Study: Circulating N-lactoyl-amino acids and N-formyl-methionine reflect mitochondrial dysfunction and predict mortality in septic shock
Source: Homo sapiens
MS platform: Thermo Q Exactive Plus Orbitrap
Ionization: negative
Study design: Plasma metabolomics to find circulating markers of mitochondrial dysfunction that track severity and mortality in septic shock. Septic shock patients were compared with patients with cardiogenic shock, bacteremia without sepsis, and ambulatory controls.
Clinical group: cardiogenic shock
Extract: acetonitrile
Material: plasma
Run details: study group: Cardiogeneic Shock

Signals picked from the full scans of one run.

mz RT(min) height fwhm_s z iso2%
400.995 5.27 1.9e5 6 - -
117.929 5.27 1.4e5 15 - -
168.981 5.27 1.2e5 5 - -
126.020 5.27 1.1e5 13 - -
172.025 5.27 1.1e5 5 - -
345.069 5.27 1.1e5 5 - -
230.103 5.27 1.1e5 7 - -
224.056 5.27 8.3e4 6 - -
140.035 5.27 6.0e4 8 - -
303.058 5.29 6.6e5 5 - -
124.015 5.29 5.8e5 5 - -
96.021 5.29 5.0e5 6 - -
266.947 5.29 4.1e5 4 - -
200.986 5.29 3.3e5 4 - -
278.981 5.29 3.0e5 6 - -
112.999 5.29 2.6e5 7 - -
191.020 5.29 2.4e5 7 - -
372.042 5.29 2.3e5 6 - -
122.000 5.29 2.0e5 5 - -
87.020 5.29 1.8e5 8 - -
373.006 5.29 1.7e5 5 - -
199.011 5.29 1.5e5 6 - -
285.002 5.29 1.2e5 5 - -
230.017 5.29 1.2e5 5 - -
245.043 5.29 1.1e5 7 - -
202.998 5.29 9.9e4 5 - -
346.079 5.29 8.1e4 5 - -
156.005 5.29 7.4e4 7 - -
189.003 5.31 5.0e5 8 - -
167.094 5.31 3.3e5 7 - -
134.895 5.31 3.0e5 5 - -
166.951 5.31 2.8e5 5 - -
329.099 5.31 2.4e5 7 - -
322.083 5.31 2.0e5 6 - -
96.970 5.31 1.0e5 10 - -
135.045 5.31 8.0e4 18 - -
283.264 5.31 6.7e4 16 - -
211.028 5.31 5.5e4 6 - -
199.171 5.31 5.3e4 7 - -
123.056 5.31 4.8e4 12 - -
80.917 5.31 4.4e4 7 - -
165.040 5.33 5.9e5 7 - -
224.980 5.33 4.7e5 6 - -
226.977 5.33 1.8e5 5 - -
208.935 5.33 9.8e4 5 - -
246.962 5.33 9.4e4 5 - -
166.984 5.33 8.4e4 8 - -
165.019 5.33 7.7e4 8 - -
415.184 5.33 6.2e4 5 - -
293.115 5.33 5.8e4 5 - -
94.005 5.33 4.2e4 8 - -
140.962 5.33 2.8e4 6 - -
116.973 5.35 3.8e5 6 - -
159.077 5.35 2.6e5 4 - -
314.136 5.35 1.4e5 5 - -
118.969 5.35 1.3e5 6 - -
92.928 5.35 8.2e4 7 - -
286.980 5.35 7.3e4 5 - -
123.009 5.35 7.1e4 11 - -
92.026 5.35 7.0e4 29 - -
172.958 5.35 6.9e4 7 - -
141.073 5.35 3.4e4 5 - -
157.062 5.37 4.7e5 8 - -
308.116 5.37 4.1e5 5 - -
94.981 5.37 1.3e5 19 - -
281.249 5.37 3.6e4 8 - -
236.861 5.39 3.4e5 4 - -
132.020 5.39 4.0e4 6 - -
102.056 5.41 4.9e5 5 - -
448.847 5.41 9.4e4 6 - -
95.986 5.41 6.9e4 8 - -
343.074 5.43 2.5e5 5 - -
200.033 5.43 2.1e5 5 - -
168.991 5.43 2.1e5 11 - -
277.033 5.43 2.1e5 6 - -
435.032 5.43 1.2e5 8 - -
217.012 5.43 1.0e5 5 - -
294.960 5.43 7.2e4 11 - -
441.051 5.43 6.3e4 6 - -
94.030 5.43 5.4e4 16 - -
490.915 5.43 4.6e4 9 - -
132.947 5.45 4.1e5 20 - -
238.994 5.45 3.6e5 15 - -
171.006 5.45 1.2e5 17 - -
201.017 5.45 1.1e5 19 - -
214.049 5.45 1.0e5 16 - -
336.971 5.47 5.1e5 14 1 13
143.970 5.47 2.8e5 16 - -
630.903 5.47 6.2e4 7 - -
433.907 5.49 4.6e5 14 - -
786.790 5.49 4.3e5 14 - -
434.948 5.49 3.7e5 14 - -
157.019 5.49 3.1e5 13 - -
156.971 5.49 2.9e5 7 - -
454.900 5.49 2.0e5 17 - -
534.884 5.49 1.8e5 13 - -
108.013 5.49 1.7e5 5 - -
980.742 5.49 1.7e5 12 - -
412.908 5.49 1.6e5 15 - -
532.925 5.49 1.6e5 14 - -
205.989 5.49 1.5e5 5 - -
629.861 5.49 1.1e5 13 - -
737.793 5.49 1.0e5 12 - -
352.726 5.49 9.9e4 13 - -
736.797 5.49 9.6e4 10 - -
854.742 5.49 8.6e4 14 - -
352.916 5.49 8.5e4 13 - -
426.877 5.49 6.5e4 13 - -
230.044 5.49 6.4e4 7 - -
608.863 5.49 5.6e4 8 - -
356.941 5.51 5.3e5 14 - -
552.896 5.51 3.8e5 12 1 -
158.982 5.51 2.0e5 19 - -
240.952 5.51 1.6e5 16 - -
690.809 5.51 1.4e5 15 - -
748.851 5.51 1.3e5 10 - -
258.964 5.51 1.0e5 17 - -
328.901 5.51 9.0e4 15 - -
113.001 5.51 8.1e4 14 - -
129.092 5.51 7.3e4 32 - -
213.961 5.51 7.0e4 17 - -
675.903 5.53 5.5e5 6 1 41
454.919 5.53 5.3e5 13 1 -
338.929 5.53 4.3e5 15 - -
409.915 5.53 4.1e5 15 - -
130.051 5.53 3.7e5 7 - -
842.830 5.53 3.6e5 10 1 51
538.925 5.53 2.9e5 6 - -
436.906 5.53 2.8e5 14 - -
237.953 5.53 2.8e5 14 - -
271.114 5.53 2.5e5 7 - -
170.044 5.53 2.4e5 6 - -
160.968 5.53 2.1e5 21 - -
88.068 5.53 2.1e5 6 - -
680.912 5.53 2.1e5 6 - -
217.042 5.53 2.0e5 6 - -
90.046 5.53 1.9e5 7 - -
424.917 5.53 1.6e5 7 - -
228.028 5.53 1.5e5 5 - -
344.969 5.53 1.4e5 5 - -
323.930 5.53 1.4e5 7 - -
88.013 5.53 1.4e5 9 - -
442.946 5.53 1.2e5 6 - -
314.931 5.53 1.2e5 10 - -
411.913 5.53 1.2e5 16 - -
340.927 5.53 1.1e5 14 - -
484.939 5.53 1.1e5 6 - -
158.923 5.53 9.4e4 17 - -
840.754 5.53 7.8e4 15 - -
579.904 5.53 7.6e4 6 - -
421.907 5.53 7.5e4 7 - -
886.763 5.53 6.3e4 8 - -
382.956 5.53 5.5e4 14 - -
414.008 5.55 6.6e5 5 - -
342.971 5.55 5.5e5 7 - -
678.912 5.55 5.3e5 7 - -
440.948 5.55 5.1e5 7 - -
97.977 5.55 5.0e5 17 - -
220.052 5.55 4.8e5 5 - -
339.961 5.55 4.3e5 7 - -
172.012 5.55 4.1e5 7 - -
437.938 5.55 3.9e5 6 - -
882.765 5.55 3.7e5 13 1 75
169.002 5.55 3.3e5 7 - -
511.985 5.55 3.3e5 5 - -
173.054 5.55 3.2e5 7 - -
417.019 5.55 3.1e5 5 - -
410.998 5.55 2.8e5 5 - -
316.031 5.55 2.8e5 5 - -
289.003 5.55 2.8e5 6 - -
160.993 5.55 2.5e5 16 - -
776.889 5.55 2.5e5 5 - -
175.012 5.55 2.4e5 5 - -
191.007 5.55 2.4e5 7 - -
93.055 5.55 2.3e5 6 - -
718.848 5.55 2.1e5 6 - -
535.915 5.55 2.0e5 7 - -
326.940 5.55 2.0e5 6 - -
508.975 5.55 1.9e5 5 - -
170.033 5.55 1.9e5 6 - -
172.002 5.55 1.8e5 9 - -
816.824 5.55 1.8e5 6 - -
219.038 5.55 1.7e5 6 - -
650.876 5.55 1.7e5 13 - -
134.944 5.55 1.6e5 13 - -
187.997 5.55 1.6e5 6 - -
268.104 5.55 1.6e5 10 - -
715.838 5.55 1.6e5 6 - -
147.017 5.55 1.6e5 6 - -
167.023 5.55 1.5e5 6 - -
319.041 5.55 1.5e5 5 - -
220.061 5.55 1.5e5 5 - -
92.048 5.55 1.4e5 7 - -
773.880 5.55 1.2e5 7 - -
391.896 5.55 1.2e5 15 - -
617.861 5.55 1.1e5 5 - -
71.878 5.55 1.1e5 12 - -
244.994 5.55 1.1e5 5 - -
435.905 5.55 1.1e5 12 - -
481.928 5.55 1.1e5 6 - -
